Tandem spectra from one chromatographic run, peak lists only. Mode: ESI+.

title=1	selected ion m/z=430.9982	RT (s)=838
# mz, Rel. Int.
182.129, 10.3
184.979, 10.9
207.099, 7.4
274.016, 8.8
276.022, 7.6
314.003, 16.5
329.051, 7.2
355.032, 22.3
373.043, 100.0
374.036, 9.9
387.195, 11.4
388.183, 8.1
429.246, 7.4
429.313, 7.7
END

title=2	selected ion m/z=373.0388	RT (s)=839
# mz, Rel. Int.
184.979, 12.6
194.022, 25.3
204.008, 17.7
218.024, 14.7
220.001, 15.7
258.010, 16.2
274.010, 62.4
275.014, 10.0
276.022, 26.4
288.026, 19.5
311.039, 31.1
314.000, 20.6
355.033, 18.2
373.041, 100.0
END

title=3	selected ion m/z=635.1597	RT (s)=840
# mz, Rel. Int.
172.039, 17.5
180.025, 12.2
198.036, 25.4
329.078, 100.0
330.079, 16.0
373.045, 16.0
END

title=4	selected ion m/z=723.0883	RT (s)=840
# mz, Rel. Int.
184.984, 9.5
194.024, 7.7
274.014, 7.4
351.062, 8.4
355.033, 7.0
373.044, 100.0
374.043, 14.0
375.046, 7.3
413.038, 12.8
568.091, 5.2
604.956, 4.1
664.080, 6.1
705.081, 7.4
723.099, 86.0
END

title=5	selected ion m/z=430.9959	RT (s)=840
# mz, Rel. Int.
184.986, 14.6
194.020, 12.2
210.049, 5.2
248.034, 5.9
274.013, 15.1
311.006, 5.3
311.045, 6.7
313.997, 10.7
329.064, 13.8
355.030, 33.6
356.038, 9.0
373.042, 100.0
374.049, 10.3
375.036, 6.2
END

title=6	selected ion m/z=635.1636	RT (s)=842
# mz, Rel. Int.
172.041, 15.8
180.027, 9.1
198.038, 29.9
329.079, 100.0
330.079, 15.0
331.077, 5.4
373.043, 28.6
374.040, 6.1
431.002, 6.9
END

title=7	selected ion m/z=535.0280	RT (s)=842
# mz, Rel. Int.
129.988, 6.7
184.980, 100.0
204.000, 7.8
235.121, 7.2
242.931, 6.8
250.169, 6.8
282.275, 22.7
329.053, 7.2
329.085, 7.8
355.033, 21.2
373.041, 49.6
374.046, 18.2
517.007, 11.5
535.032, 40.3
END

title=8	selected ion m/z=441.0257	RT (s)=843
# mz, Rel. Int.
184.980, 16.3
194.012, 4.8
204.007, 6.3
219.109, 4.9
258.022, 8.0
270.031, 4.8
274.014, 14.9
275.017, 6.2
311.047, 4.8
355.034, 20.5
356.028, 5.0
357.027, 4.6
373.045, 100.0
374.046, 15.1
END

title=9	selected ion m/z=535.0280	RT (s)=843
# mz, Rel. Int.
144.985, 7.3
184.980, 100.0
194.016, 6.7
198.035, 6.6
281.295, 7.5
282.278, 10.6
285.071, 7.5
351.056, 9.6
355.032, 7.8
366.006, 9.9
373.042, 34.2
450.001, 6.7
533.332, 7.8
535.033, 37.7
END

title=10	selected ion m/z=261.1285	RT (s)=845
# mz, Rel. Int.
122.073, 6.7
139.082, 5.0
154.971, 5.9
161.103, 11.4
164.118, 5.8
167.078, 7.7
176.010, 6.5
176.072, 6.3
185.053, 6.1
201.107, 4.8
208.021, 4.9
236.174, 4.7
258.192, 4.6
261.129, 100.0
END

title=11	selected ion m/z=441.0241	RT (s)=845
# mz, Rel. Int.
184.980, 19.9
194.024, 10.4
219.999, 5.0
258.015, 6.6
274.009, 20.1
276.028, 7.8
288.024, 7.9
311.044, 11.1
314.010, 6.0
346.970, 6.3
355.031, 12.8
356.030, 5.2
373.042, 100.0
374.038, 16.7
END

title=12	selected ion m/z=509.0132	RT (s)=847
# mz, Rel. Int.
184.980, 6.8
194.016, 6.9
247.994, 4.1
274.013, 9.3
311.049, 8.4
355.033, 15.0
373.042, 100.0
374.047, 19.3
375.014, 4.3
375.052, 5.0
413.019, 4.5
END

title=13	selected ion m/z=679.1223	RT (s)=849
# mz, Rel. Int.
184.990, 4.8
226.953, 6.0
329.080, 5.0
330.103, 4.9
346.963, 4.6
355.026, 10.7
373.041, 100.0
374.043, 10.1
375.030, 10.1
385.183, 4.7
495.261, 5.9
536.030, 5.1
677.419, 6.4
677.469, 5.1
END

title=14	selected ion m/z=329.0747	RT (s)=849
# mz, Rel. Int.
154.053, 6.5
172.046, 11.2
173.045, 13.4
180.028, 29.7
181.153, 7.7
198.037, 100.0
200.044, 6.1
212.978, 9.7
261.132, 15.1
283.153, 6.8
287.069, 29.9
288.070, 17.1
327.250, 6.9
329.079, 76.5
END

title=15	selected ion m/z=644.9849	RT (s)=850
# mz, Rel. Int.
158.965, 4.2
252.966, 4.6
355.044, 4.3
373.041, 100.0
374.045, 12.3
375.043, 8.0
441.029, 23.4
END

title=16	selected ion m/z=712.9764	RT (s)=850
# mz, Rel. Int.
164.004, 6.2
165.012, 4.8
226.953, 9.9
373.043, 100.0
374.043, 14.0
413.036, 4.6
441.029, 57.4
442.028, 11.7
443.036, 4.9
509.008, 6.0
549.491, 8.2
571.464, 12.5
572.466, 5.5
575.505, 6.8
END

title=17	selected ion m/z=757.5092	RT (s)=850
# mz, Rel. Int.
158.968, 8.2
216.924, 13.3
226.954, 28.9
252.964, 7.9
294.940, 8.7
352.897, 16.8
362.931, 7.5
373.041, 9.7
420.884, 19.0
430.910, 8.3
441.026, 7.6
535.025, 9.3
553.031, 7.0
757.520, 100.0
END

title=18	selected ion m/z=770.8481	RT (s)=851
# mz, Rel. Int.
158.966, 18.9
226.951, 100.0
362.927, 20.0
373.040, 15.6
375.040, 4.3
430.914, 17.6
431.000, 6.0
441.029, 15.0
END

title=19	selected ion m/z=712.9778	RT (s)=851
# mz, Rel. Int.
120.964, 14.6
226.949, 9.5
373.042, 100.0
374.042, 8.9
441.027, 56.2
442.024, 6.3
443.038, 6.7
509.029, 9.9
549.488, 19.6
550.477, 7.6
571.468, 7.2
572.469, 6.6
575.504, 17.0
669.454, 6.2
END

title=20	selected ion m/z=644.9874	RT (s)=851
# mz, Rel. Int.
355.027, 6.1
371.163, 4.9
373.040, 100.0
374.042, 11.3
441.031, 23.1
442.031, 5.3
END

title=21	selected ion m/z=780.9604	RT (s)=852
# mz, Rel. Int.
226.951, 22.7
362.926, 6.7
373.038, 94.9
374.044, 22.7
375.047, 8.4
388.934, 5.3
441.025, 100.0
442.029, 14.6
509.017, 21.6
535.027, 5.6
577.003, 5.9
723.095, 7.1
777.562, 8.7
778.572, 14.1
END

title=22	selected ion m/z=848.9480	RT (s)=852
# mz, Rel. Int.
226.954, 16.9
252.965, 7.1
373.041, 71.4
374.035, 7.0
441.029, 100.0
442.030, 20.1
443.029, 6.1
481.032, 8.1
509.014, 35.4
510.018, 7.0
511.009, 6.2
531.003, 10.5
576.996, 19.5
723.092, 9.0
END

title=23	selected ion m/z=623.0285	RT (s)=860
# mz, Rel. Int.
274.933, 6.7
289.944, 6.7
331.954, 8.0
351.958, 9.5
393.966, 15.0
413.980, 11.8
415.972, 12.9
455.987, 17.2
475.994, 22.8
477.990, 35.5
540.003, 74.6
541.005, 8.2
558.015, 34.1
623.030, 100.0
END

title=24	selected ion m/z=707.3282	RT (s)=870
# mz, Rel. Int.
138.056, 55.3
168.066, 81.3
186.075, 67.0
229.155, 60.0
276.107, 45.5
307.160, 15.3
309.186, 16.0
337.174, 16.0
378.199, 53.4
379.206, 20.8
396.214, 30.9
563.507, 100.0
564.503, 38.5
565.486, 46.2
END

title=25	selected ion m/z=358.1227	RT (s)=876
# mz, Rel. Int.
139.079, 6.1
165.084, 13.1
166.098, 6.0
181.057, 6.3
193.048, 6.4
211.095, 100.0
212.102, 65.3
213.104, 14.1
235.111, 7.1
249.116, 6.2
250.069, 7.5
278.060, 13.3
340.104, 7.8
358.120, 19.0
END

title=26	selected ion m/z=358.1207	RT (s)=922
# mz, Rel. Int.
153.067, 7.4
165.089, 18.9
166.094, 27.0
178.019, 7.0
189.053, 7.6
192.067, 6.6
210.086, 7.8
211.096, 71.2
212.103, 100.0
213.107, 11.5
227.015, 7.7
229.930, 8.6
321.936, 6.6
358.125, 47.5
END

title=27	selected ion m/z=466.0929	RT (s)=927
# mz, Rel. Int.
112.057, 9.4
129.106, 12.5
136.077, 11.9
152.056, 22.1
166.087, 8.9
178.071, 34.0
190.072, 36.3
191.069, 11.1
208.086, 33.7
236.082, 14.7
254.086, 100.0
256.035, 9.6
331.841, 10.0
379.936, 9.3
END

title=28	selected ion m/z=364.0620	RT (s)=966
# mz, Rel. Int.
135.033, 10.1
152.057, 100.0
153.039, 10.4
153.059, 10.9
183.064, 4.2
188.110, 4.5
231.119, 4.1
318.997, 4.0
END

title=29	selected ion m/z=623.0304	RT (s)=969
# mz, Rel. Int.
289.943, 8.2
331.953, 13.2
351.958, 9.0
393.971, 21.8
413.976, 13.7
415.972, 13.2
455.987, 17.9
457.982, 6.1
475.992, 19.9
477.989, 31.5
540.005, 89.1
541.009, 9.3
558.016, 28.5
623.030, 100.0
END

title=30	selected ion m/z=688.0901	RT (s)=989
# mz, Rel. Int.
136.061, 12.2
152.056, 100.0
179.057, 9.8
229.163, 6.7
279.103, 8.0
291.130, 6.5
295.103, 6.9
341.135, 6.8
364.069, 18.6
365.069, 7.0
386.043, 9.0
429.000, 8.0
438.034, 8.5
445.484, 9.7
END

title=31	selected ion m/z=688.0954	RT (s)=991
# mz, Rel. Int.
136.066, 10.6
152.055, 100.0
245.129, 6.1
273.906, 6.3
325.042, 5.9
364.062, 9.5
403.097, 5.9
425.972, 8.4
450.095, 6.3
470.192, 6.4
537.033, 7.5
543.702, 6.1
622.035, 10.0
657.336, 9.2
END

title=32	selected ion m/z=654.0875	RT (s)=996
# mz, Rel. Int.
136.060, 100.0
152.056, 28.7
166.072, 8.6
176.994, 14.8
224.157, 9.6
282.086, 10.4
349.069, 8.6
355.135, 8.6
370.171, 8.2
427.033, 10.5
507.229, 7.7
565.988, 8.4
622.032, 21.0
654.094, 14.9
END

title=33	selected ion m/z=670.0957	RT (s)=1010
# mz, Rel. Int.
97.027, 7.8
111.860, 6.7
112.050, 23.5
136.060, 13.1
152.055, 75.1
153.061, 14.3
221.085, 6.7
344.068, 6.3
347.019, 6.3
401.121, 8.4
472.961, 7.0
540.008, 6.8
622.030, 100.0
623.031, 41.2
END

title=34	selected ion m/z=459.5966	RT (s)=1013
# mz, Rel. Int.
112.051, 38.5
114.054, 5.9
136.060, 41.2
137.064, 10.5
152.057, 100.0
217.950, 6.4
233.003, 5.6
237.126, 5.6
259.100, 5.8
282.078, 6.2
288.140, 7.2
342.799, 8.9
347.025, 20.1
348.064, 5.6
END

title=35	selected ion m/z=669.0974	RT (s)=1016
# mz, Rel. Int.
112.047, 6.4
152.057, 100.0
153.043, 12.9
176.991, 9.1
191.045, 6.9
201.121, 7.2
309.105, 6.2
420.087, 12.3
540.005, 7.8
558.076, 6.8
606.252, 7.0
622.024, 99.4
623.017, 11.8
624.038, 7.6
END

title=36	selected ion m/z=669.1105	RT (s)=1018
# mz, Rel. Int.
112.050, 6.6
152.058, 100.0
153.064, 6.0
235.956, 6.5
236.064, 6.0
347.031, 6.7
366.846, 5.4
371.127, 5.4
381.153, 5.9
452.989, 5.6
540.013, 11.7
622.023, 99.2
623.028, 17.7
623.088, 6.2
END

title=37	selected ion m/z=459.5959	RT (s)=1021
# mz, Rel. Int.
97.030, 18.8
112.050, 21.1
136.063, 86.7
137.092, 5.5
152.055, 100.0
153.060, 8.2
158.081, 5.4
208.070, 6.7
250.094, 7.5
306.050, 7.2
309.032, 8.5
330.047, 6.9
348.067, 23.1
420.078, 12.6
END

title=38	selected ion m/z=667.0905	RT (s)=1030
# mz, Rel. Int.
112.051, 12.3
152.058, 42.9
153.039, 7.7
176.992, 5.6
215.022, 5.4
341.866, 5.3
393.967, 5.2
416.956, 7.2
540.004, 9.3
558.037, 7.5
559.019, 6.5
604.259, 6.5
622.036, 100.0
623.032, 14.3
END

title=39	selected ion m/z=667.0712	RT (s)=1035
# mz, Rel. Int.
112.049, 15.0
152.057, 36.8
159.111, 4.8
172.975, 4.7
284.874, 5.4
368.873, 4.8
420.091, 9.2
504.605, 5.0
540.013, 10.7
554.852, 5.3
621.938, 6.2
622.032, 100.0
623.033, 21.6
624.030, 5.0
END

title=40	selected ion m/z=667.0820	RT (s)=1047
# mz, Rel. Int.
135.034, 6.5
152.057, 41.8
155.076, 5.2
176.991, 4.8
204.968, 5.1
269.942, 6.2
300.855, 5.7
387.102, 5.1
543.268, 8.7
558.043, 5.8
608.417, 7.0
622.033, 100.0
623.034, 14.6
624.041, 5.9
END

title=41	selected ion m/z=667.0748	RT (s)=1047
# mz, Rel. Int.
110.034, 5.1
112.048, 7.3
135.032, 5.7
152.055, 12.5
194.054, 5.2
224.091, 5.3
227.058, 6.2
228.961, 5.7
232.879, 6.0
309.941, 5.2
456.798, 5.8
539.999, 7.6
622.027, 100.0
623.031, 12.5
END

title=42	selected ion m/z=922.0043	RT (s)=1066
# mz, Rel. Int.
155.088, 9.0
169.009, 5.9
210.067, 5.9
402.980, 7.9
444.839, 5.9
472.969, 8.7
494.767, 5.4
526.034, 6.7
548.876, 5.3
577.891, 5.5
591.879, 7.5
595.103, 5.2
711.096, 6.8
922.006, 100.0
END

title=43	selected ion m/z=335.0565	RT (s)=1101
# mz, Rel. Int.
110.069, 11.3
112.049, 22.1
129.103, 9.2
130.088, 8.6
135.028, 12.8
136.062, 23.9
152.056, 100.0
153.041, 11.2
153.058, 8.6
160.054, 6.3
176.992, 24.2
245.192, 7.2
288.039, 9.2
329.124, 6.6
END

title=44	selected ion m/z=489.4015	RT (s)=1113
# mz, Rel. Int.
140.021, 7.2
174.044, 8.6
202.070, 6.2
210.062, 9.7
230.065, 6.5
254.109, 6.2
265.152, 6.1
281.150, 6.4
298.129, 6.6
409.408, 7.1
444.353, 100.0
444.504, 6.4
445.351, 21.5
446.356, 14.2
END

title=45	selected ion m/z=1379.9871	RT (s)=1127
# mz, Rel. Int.
523.473, 16.0
549.486, 100.0
550.489, 34.6
551.486, 14.4
575.508, 7.6
576.507, 9.3
639.336, 7.8
664.484, 5.7
686.461, 6.3
690.507, 48.3
691.507, 18.5
692.510, 6.3
712.504, 11.4
713.504, 6.1
END

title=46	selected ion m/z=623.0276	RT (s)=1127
# mz, Rel. Int.
289.943, 8.9
331.956, 10.9
351.959, 11.9
393.971, 27.3
413.977, 14.3
415.973, 15.7
455.987, 21.5
457.984, 6.1
475.993, 22.8
477.989, 40.5
540.006, 99.2
541.009, 13.3
558.016, 34.3
623.032, 100.0
END

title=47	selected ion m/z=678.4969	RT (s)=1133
# mz, Rel. Int.
111.081, 6.6
136.062, 6.4
173.078, 12.9
179.106, 6.7
255.067, 6.6
268.267, 22.7
351.214, 9.3
380.012, 6.6
474.074, 6.6
536.464, 7.8
537.486, 100.0
538.494, 32.2
539.495, 8.4
637.045, 7.0
END

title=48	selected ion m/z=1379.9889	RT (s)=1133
# mz, Rel. Int.
523.472, 8.0
549.489, 100.0
550.492, 35.7
551.499, 9.7
686.468, 4.6
690.505, 60.5
691.513, 22.9
712.491, 8.6
END

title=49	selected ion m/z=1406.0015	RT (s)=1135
# mz, Rel. Int.
549.487, 99.2
550.487, 38.4
575.501, 100.0
576.508, 36.5
577.518, 23.4
578.525, 9.3
690.505, 61.7
691.515, 30.4
712.486, 61.5
713.488, 45.7
714.507, 14.7
716.523, 68.2
717.526, 32.5
718.529, 12.5
END

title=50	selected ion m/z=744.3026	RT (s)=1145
# mz, Rel. Int.
235.132, 7.4
281.139, 10.1
309.130, 9.5
327.145, 6.4
355.136, 23.2
511.174, 7.1
523.469, 5.8
601.505, 6.8
603.535, 100.0
604.542, 30.9
605.555, 11.7
681.285, 5.8
740.520, 9.2
744.304, 9.7
END

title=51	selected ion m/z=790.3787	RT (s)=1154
# mz, Rel. Int.
111.084, 10.2
115.073, 17.7
139.075, 14.7
171.064, 21.3
173.083, 32.3
229.142, 8.4
287.148, 100.0
288.153, 13.8
396.158, 7.0
401.218, 51.9
402.218, 21.9
549.487, 16.1
550.495, 13.0
727.351, 8.1
END

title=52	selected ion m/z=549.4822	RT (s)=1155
# mz, Rel. Int.
111.067, 50.2
118.054, 49.3
149.027, 40.8
165.167, 40.8
199.132, 44.8
226.980, 42.2
258.075, 40.4
411.982, 59.6
467.126, 48.9
493.997, 100.0
501.200, 47.5
502.184, 43.5
546.501, 54.7
547.285, 50.7
END

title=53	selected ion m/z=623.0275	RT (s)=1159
# mz, Rel. Int.
289.942, 7.4
331.953, 12.3
351.959, 12.1
393.970, 23.7
413.977, 14.1
415.972, 14.9
455.988, 20.2
457.981, 7.6
475.992, 20.6
477.990, 37.3
540.006, 97.5
541.011, 11.6
558.017, 33.3
623.033, 100.0
END

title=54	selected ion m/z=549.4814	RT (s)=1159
# mz, Rel. Int.
111.077, 43.3
135.072, 63.2
154.044, 43.8
177.109, 46.8
191.179, 39.8
202.998, 49.2
225.925, 39.8
238.158, 41.8
283.960, 66.7
296.263, 45.3
472.455, 43.8
494.006, 100.0
546.486, 46.3
547.486, 51.8
END

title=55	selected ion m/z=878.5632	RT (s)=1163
# mz, Rel. Int.
131.035, 11.2
173.098, 4.1
188.094, 5.0
220.036, 6.0
265.108, 14.5
401.223, 4.2
549.484, 25.5
550.486, 7.7
575.505, 100.0
576.506, 37.3
712.476, 4.3
734.469, 85.9
735.471, 31.9
736.483, 5.5
END

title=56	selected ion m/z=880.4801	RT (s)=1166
# mz, Rel. Int.
109.097, 4.1
188.088, 7.4
206.108, 5.3
220.037, 9.4
304.081, 4.5
478.239, 5.7
549.488, 16.6
575.502, 67.4
576.504, 36.3
577.513, 12.3
734.472, 100.0
735.477, 43.5
736.480, 7.6
END

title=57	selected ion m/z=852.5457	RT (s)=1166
# mz, Rel. Int.
220.035, 9.4
237.226, 5.8
268.056, 9.7
286.067, 11.2
304.078, 8.4
311.256, 6.1
523.468, 9.8
549.487, 100.0
550.494, 50.1
575.511, 5.8
708.448, 30.9
709.451, 8.1
768.521, 10.2
834.555, 6.3
END

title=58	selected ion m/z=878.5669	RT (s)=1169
# mz, Rel. Int.
131.033, 5.9
167.975, 4.7
188.092, 7.4
220.037, 6.7
237.224, 6.1
286.065, 5.6
549.486, 17.2
550.488, 5.2
575.505, 90.6
576.504, 38.6
577.504, 10.3
734.471, 100.0
735.476, 42.0
794.555, 6.3
END

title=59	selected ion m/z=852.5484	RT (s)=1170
# mz, Rel. Int.
188.090, 8.9
206.102, 5.3
220.037, 8.8
221.036, 5.7
237.220, 5.3
250.049, 6.5
304.077, 5.0
350.171, 5.6
549.489, 100.0
550.490, 17.9
551.491, 12.9
708.463, 21.1
709.443, 8.0
768.538, 7.1
END

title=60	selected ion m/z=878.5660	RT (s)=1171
# mz, Rel. Int.
109.103, 4.4
188.092, 6.8
220.042, 6.1
304.081, 5.5
575.506, 70.9
576.513, 24.5
577.506, 9.3
708.451, 4.5
734.471, 100.0
735.467, 22.5
736.485, 4.3
794.548, 6.1
END

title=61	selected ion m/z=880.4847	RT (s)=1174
# mz, Rel. Int.
138.133, 4.4
237.219, 5.6
247.246, 4.4
265.109, 4.8
265.256, 4.1
478.225, 7.5
549.491, 4.2
554.012, 5.5
575.501, 62.6
576.505, 26.0
577.498, 7.1
734.466, 100.0
735.473, 45.6
736.474, 7.1
END

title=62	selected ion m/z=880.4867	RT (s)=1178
# mz, Rel. Int.
220.035, 7.3
549.493, 6.4
575.501, 70.5
576.506, 28.3
577.512, 8.5
734.471, 100.0
735.474, 27.5
736.479, 10.9
END

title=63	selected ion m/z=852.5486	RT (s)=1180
# mz, Rel. Int.
167.977, 4.2
188.093, 4.5
220.034, 5.2
237.222, 6.3
250.050, 5.4
286.068, 5.7
355.073, 5.1
549.486, 100.0
550.489, 38.1
551.491, 10.5
708.457, 23.0
709.478, 5.1
768.534, 5.8
END

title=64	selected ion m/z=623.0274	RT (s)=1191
# mz, Rel. Int.
289.942, 9.2
331.952, 12.2
351.960, 7.3
393.969, 21.7
413.977, 14.6
415.971, 12.2
455.988, 19.4
475.992, 27.6
477.991, 35.9
478.985, 7.6
540.007, 95.0
541.011, 9.3
558.016, 34.4
623.033, 100.0
END

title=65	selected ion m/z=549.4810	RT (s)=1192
# mz, Rel. Int.
126.094, 54.2
130.044, 53.7
185.130, 65.5
190.990, 70.6
199.102, 100.0
236.990, 58.7
239.137, 70.6
283.132, 54.2
283.281, 55.4
494.004, 67.8
502.239, 54.2
533.310, 96.6
546.487, 55.4
547.301, 66.1
END

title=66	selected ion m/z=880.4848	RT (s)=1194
# mz, Rel. Int.
575.503, 25.8
576.509, 11.4
708.473, 4.4
734.471, 100.0
735.469, 32.1
736.477, 11.5
END

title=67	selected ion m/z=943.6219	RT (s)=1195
# mz, Rel. Int.
129.044, 5.1
212.976, 5.1
227.200, 5.2
300.261, 14.5
355.317, 6.2
380.977, 6.2
580.540, 11.5
645.336, 6.4
646.345, 5.4
712.480, 5.6
735.454, 5.1
736.488, 6.5
941.530, 5.4
943.635, 100.0
END

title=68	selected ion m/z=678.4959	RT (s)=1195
# mz, Rel. Int.
173.082, 11.1
190.994, 22.6
212.973, 23.7
239.240, 10.1
287.148, 17.8
439.212, 16.6
535.475, 16.7
537.487, 100.0
538.487, 20.6
551.315, 13.8
565.557, 13.3
591.291, 15.0
663.463, 13.3
675.546, 10.3
END

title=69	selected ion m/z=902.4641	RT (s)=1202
# mz, Rel. Int.
326.063, 7.3
402.965, 11.9
592.953, 11.3
734.470, 100.0
734.600, 4.2
735.478, 54.9
736.477, 9.1
760.482, 37.2
761.493, 4.9
902.474, 29.2
END

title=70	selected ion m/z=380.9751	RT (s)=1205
# mz, Rel. Int.
112.076, 8.7
126.089, 10.4
162.996, 8.9
190.993, 94.2
212.971, 100.0
225.157, 12.7
233.048, 11.0
234.115, 32.8
236.129, 9.5
279.163, 12.2
291.170, 53.3
306.221, 9.8
336.228, 78.8
378.310, 11.8
END

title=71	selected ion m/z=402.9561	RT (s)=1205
# mz, Rel. Int.
124.096, 6.4
170.079, 8.0
190.991, 6.9
194.961, 10.4
212.975, 100.0
232.977, 8.7
234.954, 19.0
236.156, 7.5
323.990, 6.9
344.182, 6.8
400.312, 6.5
401.222, 9.8
401.303, 15.7
402.961, 18.3
END

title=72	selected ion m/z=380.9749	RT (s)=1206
# mz, Rel. Int.
126.089, 9.5
140.993, 14.9
168.979, 10.3
180.100, 17.6
190.993, 60.3
194.958, 11.4
212.973, 100.0
234.110, 44.6
263.135, 10.5
279.171, 18.2
291.165, 13.9
322.057, 10.0
322.212, 10.4
336.224, 34.0
END

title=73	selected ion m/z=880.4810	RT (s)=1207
# mz, Rel. Int.
212.979, 4.3
402.958, 18.8
570.960, 9.1
575.507, 5.6
592.949, 23.1
708.451, 4.4
709.463, 6.1
734.472, 100.0
735.475, 40.0
736.479, 13.4
END

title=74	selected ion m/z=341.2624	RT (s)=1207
# mz, Rel. Int.
135.078, 5.6
152.159, 7.9
167.107, 8.2
209.072, 6.0
212.974, 13.9
213.108, 7.2
216.116, 5.6
222.111, 7.4
234.959, 5.6
269.150, 6.1
281.080, 7.9
294.127, 7.0
298.158, 10.7
341.267, 100.0
END

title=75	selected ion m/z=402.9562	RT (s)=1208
# mz, Rel. Int.
184.980, 5.1
190.990, 5.7
194.965, 5.2
212.974, 100.0
213.977, 8.9
234.959, 17.3
280.995, 5.6
281.997, 5.1
291.991, 5.4
302.975, 11.5
320.994, 11.7
323.979, 7.4
400.307, 10.6
402.960, 23.6
END

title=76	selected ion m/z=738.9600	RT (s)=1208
# mz, Rel. Int.
120.967, 16.1
164.008, 55.5
190.990, 13.4
212.974, 56.2
402.958, 76.6
403.958, 13.4
575.499, 36.4
576.504, 18.4
592.948, 100.0
593.954, 18.2
597.481, 30.4
598.491, 19.6
735.471, 18.9
736.481, 15.9
END

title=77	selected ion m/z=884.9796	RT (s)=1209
# mz, Rel. Int.
190.990, 4.0
212.974, 9.5
380.980, 4.2
402.961, 41.6
592.946, 100.0
593.950, 12.6
594.944, 6.7
734.466, 13.9
735.477, 29.6
736.471, 11.1
737.478, 5.5
END

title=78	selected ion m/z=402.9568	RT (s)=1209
# mz, Rel. Int.
140.989, 10.5
168.985, 7.2
190.999, 5.1
194.961, 5.7
212.974, 100.0
213.979, 10.4
234.955, 13.9
250.989, 5.2
278.975, 7.7
302.981, 11.3
320.992, 13.0
323.980, 9.3
340.958, 6.7
402.962, 31.2
END

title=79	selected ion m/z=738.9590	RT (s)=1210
# mz, Rel. Int.
120.965, 27.6
164.008, 40.3
212.973, 33.3
332.988, 9.0
402.963, 88.0
403.966, 12.8
575.501, 16.0
576.508, 11.2
592.945, 100.0
593.960, 16.7
597.481, 21.5
695.459, 10.7
735.473, 19.9
736.472, 14.7
END

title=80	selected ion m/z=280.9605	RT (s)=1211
# mz, Rel. Int.
114.960, 4.8
140.987, 12.7
149.101, 6.4
149.980, 5.4
162.044, 4.7
167.081, 5.1
168.983, 9.8
194.967, 10.7
196.071, 4.8
212.976, 100.0
223.109, 4.7
234.104, 7.8
262.080, 5.9
279.087, 6.3
END

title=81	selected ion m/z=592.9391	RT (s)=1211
# mz, Rel. Int.
126.055, 6.9
190.992, 17.5
212.974, 79.5
230.982, 6.7
234.958, 14.0
270.938, 7.5
302.978, 11.0
310.307, 10.8
311.312, 10.0
332.988, 7.5
402.958, 100.0
403.972, 8.8
591.387, 9.0
592.942, 29.1
END

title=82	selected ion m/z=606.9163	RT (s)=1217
# mz, Rel. Int.
212.975, 25.3
270.933, 11.3
280.957, 4.8
302.971, 6.0
320.999, 4.3
348.946, 4.2
402.961, 100.0
403.963, 13.4
END

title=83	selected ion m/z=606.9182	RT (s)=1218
# mz, Rel. Int.
200.952, 17.8
212.975, 18.5
280.961, 4.2
402.959, 100.0
403.961, 10.1
603.403, 4.2
604.401, 6.1
END

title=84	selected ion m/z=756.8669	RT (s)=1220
# mz, Rel. Int.
158.963, 9.7
212.975, 22.0
216.927, 7.6
226.951, 34.6
280.963, 97.0
302.942, 6.5
348.950, 100.0
349.955, 9.2
402.960, 19.3
416.935, 64.5
417.930, 7.6
418.925, 9.9
484.925, 24.5
486.939, 6.3
END

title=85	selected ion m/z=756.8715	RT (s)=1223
# mz, Rel. Int.
120.964, 10.2
158.963, 12.5
212.975, 46.5
226.947, 20.7
280.962, 93.5
281.960, 13.8
348.949, 97.7
349.955, 14.7
402.958, 40.1
416.935, 100.0
417.946, 12.3
484.926, 49.9
485.922, 11.1
592.936, 17.7
END

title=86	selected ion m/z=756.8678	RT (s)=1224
# mz, Rel. Int.
212.972, 39.2
216.922, 14.4
226.945, 33.5
280.961, 100.0
348.948, 99.5
349.948, 13.7
350.950, 12.8
360.950, 10.3
402.954, 32.6
416.938, 78.3
417.940, 13.2
418.929, 14.8
484.924, 44.4
592.960, 11.0
END

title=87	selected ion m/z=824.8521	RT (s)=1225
# mz, Rel. Int.
212.967, 11.4
216.926, 15.1
226.953, 28.2
280.959, 27.6
348.949, 100.0
402.961, 33.6
403.967, 10.2
416.934, 78.4
417.932, 12.1
418.937, 15.2
484.921, 42.2
485.927, 12.1
552.904, 12.8
760.485, 15.1
END

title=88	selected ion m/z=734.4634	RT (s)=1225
# mz, Rel. Int.
120.966, 9.3
164.010, 15.6
167.980, 11.7
212.975, 15.2
299.195, 10.6
402.960, 37.1
403.960, 7.9
413.200, 16.1
478.229, 10.5
575.504, 12.1
592.942, 8.2
597.483, 16.7
695.475, 9.6
734.473, 100.0
END

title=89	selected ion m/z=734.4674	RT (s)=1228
# mz, Rel. Int.
120.966, 9.6
164.008, 28.9
167.981, 16.9
185.988, 8.0
212.973, 6.0
402.958, 21.7
413.206, 6.8
415.217, 6.7
478.232, 6.3
575.500, 15.8
592.521, 5.5
597.483, 12.3
695.464, 5.9
734.474, 100.0
END

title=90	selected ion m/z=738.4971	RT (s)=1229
# mz, Rel. Int.
120.965, 50.1
164.008, 100.0
402.958, 37.1
413.208, 15.7
575.499, 38.3
576.506, 26.6
592.940, 18.9
597.481, 69.5
598.487, 34.4
599.495, 19.9
695.461, 46.7
696.464, 25.4
735.478, 21.7
738.499, 53.6
END

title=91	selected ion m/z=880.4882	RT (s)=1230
# mz, Rel. Int.
220.034, 5.2
402.960, 21.6
413.204, 5.2
575.503, 45.4
576.508, 14.4
577.513, 6.1
586.925, 4.2
592.941, 13.2
708.458, 6.8
709.463, 6.7
734.470, 100.0
735.469, 42.9
736.476, 11.1
794.519, 4.3
END

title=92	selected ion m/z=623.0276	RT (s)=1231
# mz, Rel. Int.
331.954, 7.5
351.957, 6.7
353.960, 4.9
393.969, 16.7
413.975, 10.1
415.972, 7.5
455.985, 16.4
457.984, 5.1
475.995, 15.3
477.988, 31.3
540.006, 73.8
541.013, 8.9
558.020, 17.5
623.033, 100.0
END

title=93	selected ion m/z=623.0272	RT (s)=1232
# mz, Rel. Int.
289.942, 7.0
331.954, 8.9
351.958, 10.6
393.972, 18.9
413.977, 11.1
415.975, 13.7
455.986, 16.2
457.981, 6.5
475.993, 19.0
477.987, 35.4
540.007, 79.5
541.009, 11.7
558.015, 34.0
623.032, 100.0
END

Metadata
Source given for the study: Colostethus panamansis
MS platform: maXis
Medium: R2A broth
Extract: ethyl acetate
Setting: ventral skin
Dataset: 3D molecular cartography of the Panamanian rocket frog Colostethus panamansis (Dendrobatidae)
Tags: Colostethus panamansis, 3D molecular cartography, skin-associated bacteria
